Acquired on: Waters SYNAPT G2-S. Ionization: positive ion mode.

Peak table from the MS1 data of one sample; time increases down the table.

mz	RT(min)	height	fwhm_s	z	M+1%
423.200	7.70	8.5e2	25	-	-
102.955	7.70	3.4e2	40	-	-
305.210	7.70	2.2e2	20	-	-
443.199	7.76	1.1e3	16	-	-
293.173	7.76	1.0e3	28	-	-
304.299	7.76	8.4e2	15	-	-
117.960	7.76	6.6e2	113	-	-
288.921	7.76	3.8e2	64	-	-
385.178	7.84	9.1e2	48	-	-
257.115	7.84	4.9e2	28	-	-
414.273	7.84	4.0e2	53	-	-
140.994	7.84	3.9e2	20	-	-
101.959	7.84	2.5e2	40	-	-
268.301	7.84	2.4e2	25	-	-
280.097	7.84	2.0e2	25	-	-
259.167	7.89	7.8e2	28	-	-
104.071	7.89	3.3e2	48	-	-
337.235	7.97	1.4e3	16	-	-
119.087	7.97	1.1e3	12	-	-
291.194	7.97	4.5e2	88	-	-
165.991	7.97	3.8e2	92	-	-
189.114	7.97	2.3e2	51	-	-
114.067	8.03	1.6e3	16	-	-
351.214	8.03	1.1e3	25	-	-
227.201	8.03	2.1e2	23	-	-
141.984	8.11	1.3e3	138	-	-
175.133	8.11	8.5e2	23	-	-
325.199	8.11	5.5e2	56	-	-
299.183	8.11	4.8e2	15	-	-
143.982	8.11	2.0e2	36	-	-
119.956	8.11	1.6e2	35	-	-
349.181	8.11	1.5e2	53	-	-
286.311	8.17	1.1e3	15	-	-
284.332	8.17	1.0e3	20	-	-
367.245	8.17	6.3e2	20	-	-
225.110	8.17	3.2e2	48	-	-
218.108	8.17	2.6e2	48	-	-
187.096	8.17	1.8e2	40	-	-
249.184	8.22	1.9e3	23	-	-
124.965	8.22	1.3e3	96	-	-
